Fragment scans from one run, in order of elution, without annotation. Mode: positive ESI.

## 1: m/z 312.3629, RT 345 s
175.060:83 188.068:124 189.092:78 202.088:83 213.079:69 226.161:83 233.154:55 243.167:95 295.317:60 312.364:999

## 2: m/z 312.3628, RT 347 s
146.053:59 174.056:95 175.065:87 188.068:199 211.102:70 221.128:78 243.038:53 244.132:67 279.104:78 296.347:59 312.363:999

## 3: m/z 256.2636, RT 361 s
88.077:49 97.096:68 102.089:82 119.060:39 130.063:47 146.053:60 149.026:86 149.143:60 153.131:51 167.147:37 172.169:45 174.982:37 186.051:113 188.086:53 197.045:58 224.123:62 229.012:55 250.104:53 256.263:999

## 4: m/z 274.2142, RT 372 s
130.070:54 135.119:60 147.068:45 148.878:81 159.059:121 172.077:116 175.058:179 186.089:54 187.082:76 188.068:47 190.049:63 203.176:60 212.104:60 229.142:49 244.174:155 249.137:76 258.188:278 259.023:45 259.187:159 272.120:56 272.200:443 274.213:999

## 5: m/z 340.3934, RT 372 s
126.096:80 199.108:101 203.095:77 212.076:74 240.234:65 271.175:65 340.397:999

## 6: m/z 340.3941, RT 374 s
123.121:76 165.166:61 167.039:43 172.982:67 181.029:54 181.097:46 215.094:50 232.114:59 240.234:104 303.300:48 340.393:999

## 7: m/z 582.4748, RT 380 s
84.080:72 102.089:104 115.041:107 123.111:250 125.131:91 157.093:94 182.146:150 270.190:88 281.132:81 287.213:143 295.263:78 299.208:127 311.297:446 328.314:120 368.354:999 369.365:215 382.361:88 385.220:62 402.269:62 437.327:65 446.182:98 497.276:75 501.378:62 535.317:72 566.416:78 574.821:78 580.497:137

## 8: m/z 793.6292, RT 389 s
81.016:57 94.024:79 95.041:25 109.050:22 136.072:49 150.081:36 164.104:64 178.119:92 192.136:62 206.152:46 207.157:26 220.166:55 221.174:999 222.178:122 248.157:38 249.204:36 250.177:980 251.179:154 266.174:250 267.171:57 294.168:31 360.318:26 362.304:103 405.359:21 406.290:94 407.293:25 408.305:36 451.286:30

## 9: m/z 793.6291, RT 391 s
136.075:39 137.076:44 150.089:126 164.103:56 165.113:44 179.131:54 192.137:88 193.147:31 206.144:79 209.052:33 220.167:87 221.175:929 222.185:123 223.181:51 236.163:32 250.176:999 251.182:69 266.173:293 267.164:40 294.168:68 361.248:37 362.298:69 367.124:31 405.344:32 406.327:237 407.336:33 408.301:31 443.347:34

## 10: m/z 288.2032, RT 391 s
120.044:120 130.067:190 146.061:103 147.065:190 148.071:111 158.061:107 168.080:111 173.079:128 174.057:87 175.063:826 176.069:120 183.068:95 184.078:87 186.056:607 187.060:103 188.070:276 189.084:132 202.088:281 203.086:99 212.115:91 230.157:83 232.183:83 258.183:128 259.198:149 272.198:198 273.205:87 274.218:120 286.181:999

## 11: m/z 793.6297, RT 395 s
94.027:68 136.073:39 150.087:36 152.092:36 164.104:75 170.959:34 178.119:144 192.136:63 206.149:139 220.166:109 221.174:999 222.178:152 236.161:79 248.163:76 249.174:41 250.180:872 251.178:130 266.173:184 267.179:50 284.294:57 294.169:92 334.288:35 360.310:42 362.297:75 363.312:51 406.323:186 407.332:50 508.353:37

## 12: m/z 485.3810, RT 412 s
95.085:78 192.031:53 216.180:46 260.163:44 341.299:58 370.268:72 377.206:58 379.152:85 381.215:46 402.294:62 438.380:62 482.460:69 483.107:65 483.359:53 485.383:999

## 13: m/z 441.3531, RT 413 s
95.078:57 135.112:73 143.079:104 169.047:52 175.151:67 211.130:57 213.172:65 215.093:70 270.146:65 296.336:60 300.277:49 301.283:60 398.314:54 400.263:62 403.301:73 406.394:80 409.291:67 410.362:65 438.419:49 441.352:999

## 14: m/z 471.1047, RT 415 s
116.055:498 172.116:999 173.110:118 174.113:135 243.127:114 243.983:104 251.993:100 286.043:135 303.334:73 311.290:297 312.291:100 314.175:86 353.247:104 400.280:107 415.284:104 428.288:52 429.299:83 452.410:76 468.448:131 469.318:97 471.106:97

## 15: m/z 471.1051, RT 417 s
98.098:67 116.056:176 117.052:146 138.130:52 172.115:999 173.114:250 174.112:67 222.895:84 256.169:52 268.067:77 286.027:87 312.303:64 352.087:59 354.315:92 368.369:59 392.258:72 402.307:77 422.381:50 427.307:50 468.439:124 471.100:159

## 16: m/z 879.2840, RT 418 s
116.055:66 172.115:184 173.118:27 268.029:33 286.040:34 471.105:999 472.108:138 473.102:451 474.100:67 475.095:22

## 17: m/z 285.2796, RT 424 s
103.058:60 107.082:44 109.096:63 146.057:67 147.068:77 159.064:113 160.078:48 162.060:71 168.079:50 174.060:50 174.898:46 175.064:236 176.069:136 183.063:63 184.086:46 185.117:60 186.054:999 187.057:69 188.066:138 189.078:50 198.094:90 201.062:63 202.088:186 203.086:63 210.122:46 214.086:106 257.906:52 264.136:52

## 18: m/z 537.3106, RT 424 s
69.073:48 109.103:55 157.117:48 175.138:64 186.995:72 227.130:62 244.132:42 250.175:58 254.203:48 264.225:69 266.212:44 269.163:37 272.184:47 275.119:37 309.213:34 314.198:42 339.241:41 340.345:55 374.228:37 388.429:33 477.352:34 490.673:62 493.232:36 534.333:30 534.476:67 535.403:30 537.310:999

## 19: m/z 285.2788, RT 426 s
108.060:109 130.070:103 133.104:89 134.055:109 146.053:189 147.069:146 159.072:73 162.060:69 174.053:136 175.063:377 176.062:103 183.067:66 184.073:89 185.090:122 186.051:999 188.066:354 189.083:83 190.084:63 198.093:106 200.063:73 201.074:66 202.092:103 213.107:73 231.114:93

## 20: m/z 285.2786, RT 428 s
80.977:68 89.055:88 130.092:84 146.060:129 147.064:95 148.070:102 159.063:68 161.080:79 164.160:66 170.051:68 174.056:111 175.062:389 177.071:72 183.067:79 184.077:122 186.053:999 187.053:170 188.067:296 189.083:61 192.066:72 198.091:68 199.094:56 200.067:66 202.085:149 210.101:86 226.127:59 256.770:61 283.229:72

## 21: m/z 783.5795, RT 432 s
281.166:33 301.141:77 393.294:999 394.300:159 395.305:39 413.264:371 414.267:127 415.279:35

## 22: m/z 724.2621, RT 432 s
219.208:38 223.037:42 228.959:44 277.096:35 315.147:50 331.269:77 332.210:40 333.021:53 340.157:37 359.042:63 360.048:47 377.051:69 379.052:48 415.093:83 415.297:38 418.133:37 433.108:50 571.081:43 579.535:58 627.169:42 628.156:53 629.158:62 667.198:106 668.198:48 683.232:999 684.238:368 685.227:588 686.232:126

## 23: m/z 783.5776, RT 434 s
101.877:23 121.100:27 170.992:28 258.162:22 260.163:37 287.170:24 287.277:23 302.152:23 312.190:22 368.320:21 389.296:38 391.285:31 393.297:999 394.169:22 394.298:222 395.300:69 412.315:22 413.265:586 414.267:109 415.258:34 427.307:41 615.477:25 725.452:23

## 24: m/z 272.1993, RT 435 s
93.057:73 147.064:66 159.065:120 160.062:83 168.083:56 172.072:291 173.082:64 175.060:110 177.148:56 184.073:320 185.080:296 186.085:159 198.084:51 200.099:64 202.088:71 240.106:66 256.209:66 270.185:340 272.200:999

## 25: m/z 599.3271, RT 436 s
72.076:12 108.073:13 122.098:15 158.959:12 176.063:15 190.049:14 193.190:11 207.102:15 243.167:15 244.172:16 258.144:13 259.185:21 260.165:448 261.168:59 272.141:18 286.184:16 294.091:12 327.198:15 341.309:15 374.239:15 452.409:13 465.284:19 466.233:11 498.298:12 545.390:16 584.409:12 597.607:18 599.324:999

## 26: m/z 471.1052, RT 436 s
116.053:240 128.143:68 158.991:98 171.117:71 172.116:999 173.113:127 174.115:107 208.075:68 218.067:89 234.030:83 253.147:74 271.237:68 275.199:65 286.030:74 287.039:62 311.300:65 325.114:83 329.311:95 361.198:56 368.148:56 376.181:65 380.293:59 391.361:71 429.309:122 432.341:71 468.427:160 469.361:41

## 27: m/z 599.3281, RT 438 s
198.183:7 219.170:9 260.166:159 261.166:30 262.171:6 301.206:12 309.134:6 325.299:10 410.169:7 465.216:8 467.212:8 476.294:10 478.160:8 478.885:7 479.443:7 492.270:7 495.287:6 506.279:9 511.345:7 517.345:8 529.184:9 549.298:7 586.539:8 597.255:13 597.597:10 599.325:999

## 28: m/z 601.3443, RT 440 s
85.100:11 163.109:16 197.081:9 215.131:8 260.157:25 261.168:37 285.196:8 288.188:12 291.115:9 294.189:13 298.149:8 303.300:12 304.145:10 308.182:10 313.182:13 350.235:8 383.220:11 393.242:9 410.194:10 410.323:8 413.273:8 477.142:11 557.454:8 566.475:8 571.401:8 599.322:129 599.451:25 601.338:999

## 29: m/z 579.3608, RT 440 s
123.107:57 149.026:48 175.151:54 176.072:63 259.040:61 315.113:85 337.096:330 338.091:52 353.097:56 371.175:102 393.161:349 394.167:113 395.163:63 409.149:56 449.222:999 450.223:324 459.391:54 496.379:56 505.283:899 506.287:554 507.268:67 532.546:50 535.197:85 536.348:59 561.356:61 576.348:52 576.510:52 577.190:50

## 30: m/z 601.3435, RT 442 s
135.112:101 136.121:86 173.031:125 179.181:94 203.158:94 206.185:129 225.107:94 262.170:125 263.090:94 298.237:113 316.302:117 317.255:101 334.152:98 359.274:94 369.249:121 376.288:117 395.152:160 506.295:164 517.386:94 535.373:105 541.541:90 543.411:117 581.300:86 597.504:105 598.498:101 599.324:402 599.431:250 601.335:999

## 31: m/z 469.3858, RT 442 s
95.084:48 116.053:32 123.121:18 146.971:35 167.080:24 172.115:162 227.206:27 242.193:28 286.042:27 288.196:29 314.208:21 368.347:19 371.322:24 385.331:20 428.387:19 429.324:18 432.314:18 437.845:31 439.331:24 467.314:24 467.438:40 469.379:999

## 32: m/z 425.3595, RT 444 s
159.088:31 174.140:33 251.143:31 255.057:33 302.291:24 365.252:35 369.348:37 391.273:27 392.282:36 394.266:21 395.305:44 407.300:27 408.305:45 409.355:23 422.356:19 423.322:300 423.809:21 425.361:999

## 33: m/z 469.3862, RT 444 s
95.084:23 116.047:24 172.114:284 192.146:29 269.205:25 270.251:32 271.237:24 286.032:55 288.250:19 326.150:32 348.221:23 361.392:19 368.356:22 369.360:21 427.293:31 429.311:45 439.327:37 465.161:28 467.369:25 469.381:999

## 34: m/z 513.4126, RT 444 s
128.143:61 172.118:70 255.210:56 261.167:82 330.087:49 357.247:54 360.980:51 383.332:44 401.226:54 426.384:51 436.353:44 457.283:86 458.285:75 465.422:44 471.091:170 473.113:63 473.293:51 509.372:54 510.221:65 510.396:102 511.403:93 513.410:999

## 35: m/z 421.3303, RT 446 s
138.085:207 149.019:165 187.108:154 213.173:136 215.029:148 219.114:219 222.134:118 231.212:160 260.246:148 335.203:124 363.268:183 377.243:130 391.269:272 393.277:207 407.289:999 408.286:272 419.325:154 421.330:887

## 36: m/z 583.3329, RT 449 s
124.087:40 187.093:53 205.155:39 237.164:60 267.162:58 281.230:37 314.269:40 318.316:40 321.154:53 325.211:33 434.284:39 497.278:189 498.280:77 539.336:102 580.238:23 580.503:33 581.290:44 581.459:32 583.336:999

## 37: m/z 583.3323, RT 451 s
84.074:81 177.114:62 213.117:68 267.149:51 289.193:89 371.249:54 442.210:54 464.350:68 471.271:51 497.272:252 498.281:328 531.400:87 539.326:84 540.312:60 541.452:62 542.314:68 565.459:57 566.551:76 576.410:51 579.650:73 581.388:46 581.563:70 583.325:999

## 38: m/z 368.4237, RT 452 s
110.076:27 200.160:55 258.210:40 284.290:207 285.289:75 307.362:47 324.315:44 366.378:44 368.419:999

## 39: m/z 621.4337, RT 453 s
136.083:230 191.094:196 237.237:182 250.171:238 265.169:140 335.116:154 350.290:189 495.280:999 496.288:210 507.296:133 516.338:147 583.325:147 600.538:196 618.572:140 619.360:335 619.609:105

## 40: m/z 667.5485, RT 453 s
130.156:250 233.054:262 258.133:162 259.019:300 260.163:999 261.178:250 277.208:450 284.267:424 286.180:300 287.155:300 295.160:262 342.307:325 357.159:300 382.255:400 399.162:387 411.287:337 412.296:487 415.382:237 464.331:300 497.268:287 503.227:250 626.268:250 627.433:300 664.516:187 665.540:312

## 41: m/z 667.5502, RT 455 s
167.096:38 226.946:72 256.269:40 260.156:111 261.164:57 270.183:46 277.210:42 309.282:65 311.308:59 334.163:71 340.355:50 359.212:50 369.236:42 499.264:36 508.435:44 511.400:36 535.418:48 664.459:38 665.431:50 667.545:999

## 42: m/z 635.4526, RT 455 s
176.147:415 181.079:430 255.224:338 269.057:522 275.145:599 283.271:323 291.244:353 309.278:599 310.310:338 311.310:430 363.198:415 366.387:446 383.243:492 397.321:430 421.265:400 463.346:307 465.131:384 497.286:369 507.314:369 509.310:569 510.319:646 511.284:369 519.257:430 590.494:477 595.383:292 615.505:369 633.475:999

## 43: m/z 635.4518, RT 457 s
122.097:31 255.229:38 260.151:36 269.244:30 284.270:52 295.173:32 342.263:60 383.181:29 404.276:39 421.160:27 442.444:31 484.127:32 509.308:136 510.313:32 533.456:26 552.497:47 566.397:31 599.528:36 633.416:49 635.445:999

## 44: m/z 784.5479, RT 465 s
118.123:28 122.096:999 123.093:159 124.089:69 371.394:24 439.199:48 495.264:83 535.252:33 551.328:114 552.328:45 607.379:20 663.461:62 664.448:27

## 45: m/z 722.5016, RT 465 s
122.104:62 251.050:45 308.292:62 383.138:143 384.110:32 439.203:534 440.205:120 441.197:47 495.258:737 496.259:580 497.235:30 543.795:64 551.321:487 552.328:205 553.334:55 578.626:55 607.386:487 608.392:320 609.393:122 655.394:62 663.453:169 664.452:87 665.452:51 684.954:34 685.427:999 686.438:120 698.440:53

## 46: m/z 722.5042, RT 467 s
327.076:75 383.130:145 439.195:200 440.188:284 441.210:98 495.257:599 496.264:156 497.261:81 551.322:875 552.334:122 553.334:70 554.339:61 607.391:414 608.395:168 609.390:46 619.352:81 663.438:133 664.432:67 685.433:999 686.443:159 703.418:67 704.467:55

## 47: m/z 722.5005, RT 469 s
251.062:44 383.131:83 439.199:169 440.195:71 494.363:58 495.264:485 496.261:264 497.251:40 551.327:410 552.324:73 607.384:491 608.390:160 609.404:65 663.453:131 664.463:129 666.448:33 682.178:35 685.431:999 686.434:104 703.557:85

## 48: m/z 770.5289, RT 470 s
108.079:999 369.212:74 438.285:94 495.256:94 647.410:82 725.368:66 726.384:51 727.374:195 727.597:74 728.395:86 767.538:82 768.509:94

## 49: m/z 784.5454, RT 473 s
103.039:41 118.090:54 122.098:999 123.093:189 124.089:112 198.059:28 364.211:39 366.416:33 384.146:53 439.197:48 440.194:34 495.266:35 551.334:99 552.335:47 583.905:30 607.403:59 609.438:34 663.445:25 664.439:24

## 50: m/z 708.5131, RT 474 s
197.037:92 251.034:98 265.081:102 307.107:210 327.085:105 383.129:108 417.097:134 433.120:147 434.215:134 439.203:229 440.210:223 455.999:105 459.271:128 490.704:98 495.267:999 496.278:124 551.326:544 552.330:298 607.392:806 608.400:134 609.387:147 651.186:92 663.448:387 664.458:229 667.244:239 668.239:170 669.237:206 685.251:88

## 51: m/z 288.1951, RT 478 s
93.068:173 146.081:196 159.066:214 160.069:191 162.051:133 163.058:179 171.071:144 174.065:162 175.057:999 185.115:139 186.059:514 187.050:150 188.064:237 189.066:346 197.106:156 200.070:295 201.072:150 202.092:237 221.989:162 286.167:947

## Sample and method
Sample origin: Pseudomonas aeruginosa
Acquired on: microTOF LC
Sample: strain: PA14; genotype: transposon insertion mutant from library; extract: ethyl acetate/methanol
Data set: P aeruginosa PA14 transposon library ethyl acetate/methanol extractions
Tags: proteomics
Accession: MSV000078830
